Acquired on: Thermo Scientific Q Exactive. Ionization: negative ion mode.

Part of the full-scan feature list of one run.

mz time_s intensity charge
180.088 946 8.0e6 1
130.087 946 4.5e6 -
116.072 946 2.4e6 1
222.098 946 8.1e5 1
124.040 946 7.3e5 1
119.077 946 5.6e5 1
254.913 948 7.8e5 -
121.030 949 1.7e6 -
119.017 950 9.7e5 -
119.018 951 9.2e5 -
119.077 955 5.1e5 1
118.993 957 4.7e5 -
118.993 961 5.0e5 -
162.077 962 2.2e6 1
119.017 964 9.8e5 -
96.960 965 5.5e5 -
121.031 965 9.5e6 -
180.088 969 5.0e6 1
119.018 969 8.3e5 -
118.993 969 5.1e5 -
222.098 969 4.8e5 1
121.031 970 8.6e6 -
96.960 970 5.3e5 -
96.960 976 5.5e5 -
96.960 980 5.4e5 -
96.960 988 5.7e5 -
121.031 989 1.7e7 1
180.088 989 6.8e6 1
120.035 989 3.6e6 -
162.077 989 1.9e6 1
151.061 989 9.4e5 -
124.040 989 8.3e5 -
222.098 989 7.5e5 1
119.017 990 9.4e5 -
96.960 996 5.6e5 -
119.077 996 5.0e5 -
119.018 998 8.8e5 -
121.031 1001 1.5e7 1
120.035 1001 3.1e6 1
118.993 1001 5.4e5 1
180.088 1001 9.6e6 1
151.061 1001 1.8e6 -
124.040 1001 1.1e6 1
151.088 1001 6.1e5 -
109.041 1001 5.1e5 -
119.035 1003 7.0e7 -
121.031 1003 1.3e7 -
96.960 1003 5.7e5 -
119.017 1005 9.4e5 -
96.960 1005 5.6e5 -
180.088 1006 6.1e6 -
162.077 1006 2.4e6 1
222.098 1006 8.8e5 1
119.077 1008 6.5e5 -
121.039 1008 6.4e5 -
174.947 1010 1.4e6 -
121.031 1011 2.6e7 1
120.035 1011 5.8e6 1
119.018 1012 8.3e5 -
119.076 1012 4.9e5 1
121.031 1014 4.9e7 1
120.035 1014 1.1e7 -
180.088 1014 7.0e6 1
134.047 1014 6.0e6 -
124.040 1014 1.4e6 1
148.061 1014 1.2e6 -
94.030 1014 5.3e5 -
151.088 1014 5.1e5 -
109.041 1014 5.1e5 -
118.993 1014 5.0e5 -
119.018 1015 9.5e5 -
96.960 1015 5.6e5 -
78.959 1015 1.6e6 -
119.077 1017 5.0e5 -
118.993 1022 4.9e5 -
119.018 1023 8.9e5 -
121.031 1026 8.8e6 -
119.076 1026 5.2e5 -
162.077 1027 2.8e6 1
146.063 1027 6.5e5 -
96.960 1029 5.8e5 -
119.077 1030 4.9e5 -
119.018 1032 9.1e5 -
180.088 1032 4.8e6 1
121.030 1034 1.5e6 -
96.960 1034 5.3e5 -
78.959 1035 1.5e6 -
118.993 1035 4.8e5 -
119.018 1036 9.4e5 -
121.031 1036 6.6e6 -
119.077 1036 5.2e5 -
118.993 1039 4.9e5 1
121.031 1044 3.5e7 1
120.035 1044 8.0e6 -
222.098 1044 6.4e5 1
118.993 1044 5.8e5 -
119.017 1045 9.0e5 -
96.960 1045 5.3e5 -
119.077 1047 5.6e5 -
162.077 1048 2.3e6 1
121.031 1050 4.1e6 -
119.018 1052 9.7e5 -
121.031 1054 3.4e6 -
121.031 1056 3.6e6 -
162.077 1056 2.1e6 -
119.077 1056 4.8e5 -
194.906 1058 2.7e6 -
272.883 1058 5.0e5 -
121.031 1060 1.1e7 -
121.031 1062 1.7e7 1
120.035 1062 3.6e6 -
162.077 1062 3.1e6 1
148.061 1062 1.4e6 1
124.040 1062 7.8e5 1
118.993 1062 5.8e5 -
222.098 1065 8.2e5 -
121.031 1070 4.0e6 -
235.953 1071 1.5e6 -
94.981 1079 7.0e6 -
172.958 1079 9.5e5 -
121.031 1085 1.7e6 -
121.031 1089 1.7e6 -
106.041 1096 4.9e5 -
105.989 1100 6.1e6 -
85.999 1107 3.2e6 -
116.929 1115 1.5e6 -
